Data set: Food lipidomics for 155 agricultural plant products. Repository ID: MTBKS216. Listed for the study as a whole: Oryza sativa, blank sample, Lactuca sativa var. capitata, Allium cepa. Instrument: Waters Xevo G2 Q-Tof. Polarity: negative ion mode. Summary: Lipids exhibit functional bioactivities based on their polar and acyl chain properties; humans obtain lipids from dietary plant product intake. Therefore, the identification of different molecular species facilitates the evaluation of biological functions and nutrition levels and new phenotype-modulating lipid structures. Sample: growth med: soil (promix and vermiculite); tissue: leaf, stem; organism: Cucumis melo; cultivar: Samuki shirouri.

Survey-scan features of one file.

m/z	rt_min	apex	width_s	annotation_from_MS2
832.6075	5.00	2.2e3	7
197.8086	5.00	9.2e2	4
999.5203	5.00	8.0e2	10
969.5168	5.00	1.2e3	4
834.6130	5.00	9.2e2	1
100.9335	5.01	1.4e3	26
974.7059	5.01	1.2e3	3
843.6303	5.01	9.7e2	2
462.4022	5.03	1.5e3	3
531.4441	5.03	1.2e3	4
998.5235	5.03	1.2e3	9
461.3997	5.04	4.0e3	4
988.6424	5.05	1.2e3	4
996.5534	5.05	1.0e3	3
828.6551	5.06	1.3e3	5
865.6383	5.07	1.3e3	5
874.6620	5.07	4.2e3	4
891.6520	5.07	2.8e3	4
176.8417	5.07	1.2e3	5
866.6327	5.08	1.4e3	5
998.5112	5.08	1.1e3	2
864.6324	5.08	2.5e3	5
543.4625	5.08	1.5e3	5
829.6587	5.08	9.4e2	5
770.5693	5.09	3.3e3	4
998.5275	5.09	9.5e2	2
953.5285	5.11	2.7e3	7
522.4909	5.11	1.0e3	4
197.8082	5.11	1.2e3	5
999.5102	5.11	8.4e2	3
1083.5019	5.12	8.4e2	5
987.5107	5.13	9.8e2	4
109.0408	5.13	9.1e2	11
971.5269	5.14	2.3e3	10
970.5270	5.15	3.9e3	9
986.5134	5.15	1.0e3	6
998.5132	5.15	8.5e2	3
972.5293	5.16	1.2e3	7
533.4565	5.16	9.4e2	3
669.4494	5.16	9.2e2	5
969.5239	5.16	4.7e3	9
609.5548	5.17	1.8e3	4
195.8114	5.17	1.0e3	14
453.4293	5.18	1.7e3	2
453.4347	5.19	1.4e3	6
715.5776	5.19	1.2e3	3
802.6289	5.19	1.6e3	3
688.5664	5.19	9.6e2	5
883.5376	5.19	8.5e2	3
652.5773	5.19	1.1e3	5
812.5676	5.19	8.7e2	2
698.5880	5.20	1.7e3	3
395.3907	5.22	2.2e3	4
977.5454	5.22	2.1e3	11
1055.5409	5.22	9.8e2	12
927.5006	5.24	2.8e3	9
1287.9141	5.24	2.6e3	4
1289.9218	5.24	1.4e3	4
981.5221	5.26	1.6e3	8
1081.4009	5.26	1.2e3	8
1079.4080	5.26	9.5e2	5
1000.5629	5.26	9.1e2	9
937.5296	5.28	5.6e5	8
951.5468	5.28	1.4e4	6
888.6768	5.30	1.2e4	6
954.5241	5.30	8.7e3	10
1051.5022	5.30	5.0e3	8
796.5876	5.30	1.8e3	11
982.5403	5.30	1.5e3	9
990.5796	5.30	8.3e2	9
1051.5102	5.32	5.9e3	11
842.6706	5.32	3.0e3	7
905.6648	5.32	2.0e3	8
975.5578	5.32	1.8e3	11
1003.5404	5.32	1.0e3	6
976.5495	5.35	3.2e3	11
978.5458	5.35	1.4e3	13
1002.6484	5.35	1.0e3	7
878.6446	5.36	1.6e3	9
1005.5244	5.36	1.2e3	9
180.8393	5.36	1.0e3	13
879.6342	5.38	6.3e3	6
536.5039	5.38	2.3e3	4
869.6052	5.38	1.7e3	6
998.5601	5.39	1.4e3	7
997.5512	5.42	2.1e3	5
868.6084	5.43	1.5e3	7
158.9760	5.44	1.5e3	11
700.6028	5.44	9.9e2	3
984.6447	5.45	1.6e3	5
825.6535	5.45	8.1e2	5
870.6652	5.46	8.5e3	4
887.6566	5.46	3.6e3	5
467.4465	5.46	3.4e3	6
682.5971	5.46	2.0e3	4
712.6123	5.46	1.6e3	5
826.5794	5.46	9.7e2	5
699.5954	5.46	9.5e2	4
922.6324	5.46	7.6e2	3
860.6371	5.46	3.1e3	5
824.6630	5.46	1.8e3	4
985.6425	5.46	9.4e2	5
666.6102	5.46	9.3e2	2
729.6030	5.47	1.3e3	5
975.7149	5.47	8.0e2	3
713.6056	5.47	7.7e2	4
974.7211	5.49	1.5e3	7
795.5915	5.49	1.4e3	6
702.5800	5.49	8.7e2	5
868.6237	5.49	1.7e3	3
765.6143	5.49	1.5e3	4
669.4522	5.49	8.1e2	6
811.6154	5.50	2.7e3	5
100.9344	5.50	1.3e3	9
409.4056	5.50	1.3e3	6
867.6317	5.50	1.2e3	4
559.4733	5.52	8.9e3	4	C36H63O4-
892.6704	5.52	2.9e3	5
810.6035	5.52	2.5e3	5
622.4701	5.52	9.5e2	5
995.5553	5.52	9.3e2	9
719.4587	5.52	9.3e2	4
902.6929	5.53	5.5e3	4
919.6834	5.53	3.0e3	4
856.6806	5.53	2.0e3	4
1016.6716	5.53	1.5e3	4
489.4321	5.54	2.5e3	5
798.6015	5.55	4.6e3	6
999.5613	5.57	1.3e3	7
975.5596	5.58	2.1e3	7
927.5019	5.58	2.0e3	7
571.4970	5.58	1.4e3	6
195.8121	5.58	8.2e2	12
937.5334	5.59	1.1e5	6
954.5262	5.59	7.0e3	7
1051.5109	5.59	5.0e3	7
976.5535	5.59	3.2e3	6
951.5469	5.59	2.7e3	6
176.8443	5.59	1.3e3	21
987.5584	5.59	1.2e3	6
197.8106	5.59	1.0e3	8
1005.5345	5.59	8.0e2	11
531.4409	5.61	9.7e2	7
684.6152	5.65	1.1e3	5
881.6521	5.66	1.3e4	7
561.4888	5.66	4.4e3	6
883.6568	5.66	2.7e3	7
871.6216	5.66	2.2e3	6
1053.7271	5.68	2.4e3	5
898.6414	5.68	1.0e3	6
726.6250	5.70	1.7e4	6	C43H84NO7-
764.6538	5.70	1.3e3	6
778.5883	5.70	1.1e3	5
766.6388	5.70	9.1e2	5
743.6172	5.73	8.5e3	6
680.6190	5.73	8.0e3	6	C42H83NO5 [M-H]-
716.5971	5.73	5.4e3	7
840.6032	5.73	5.1e3	7
1025.7269	5.73	1.2e3	6
798.5871	5.73	7.8e2	6
765.6355	5.74	9.3e2	7
559.4718	5.76	1.8e3	6
824.6175	5.78	1.2e4	8	PE 42:3, C47H88NO8P [M-H]-
916.7099	5.78	1.1e4	6	C51H98NO12-
906.6814	5.78	6.4e3	6
933.7001	5.78	5.7e3	6
870.7006	5.78	4.7e3	5
1030.6853	5.78	2.3e3	6
423.4205	5.80	9.4e3	5
968.6754	5.80	7.7e2	5
812.6180	5.82	2.2e3	8
495.4789	5.84	5.2e3	4
882.6582	5.85	1.1e3	6
496.4816	5.86	1.8e3	3
669.4517	5.87	1.1e3	10
938.5412	5.87	9.8e2	8
847.6188	5.87	1.2e3	5
100.9338	5.88	1.6e3	16
698.6304	5.88	1.2e3	4
729.6488	5.88	1.2e3	3
745.6307	5.89	2.6e3	4
848.6234	5.89	8.2e2	3
857.6503	5.89	5.5e3	6
718.6131	5.89	1.5e3	4
842.6139	5.89	1.2e3	2
682.6342	5.89	9.6e2	6
720.6143	5.89	8.4e2	3
575.5027	5.90	1.1e3	3
728.6366	5.90	3.1e3	7
158.9759	5.91	1.5e3	12
900.7107	5.92	1.0e3	4
898.6987	5.93	2.3e3	4
888.6736	5.93	1.1e3	5
915.6952	5.93	8.6e2	6
727.6234	5.94	3.3e3	5
730.6141	5.94	1.6e3	5
888.6612	5.94	1.3e3	5
710.6303	5.95	9.0e3	5	C43H84NO6-
740.6407	5.95	2.5e3	5
700.6007	5.95	2.3e3	5
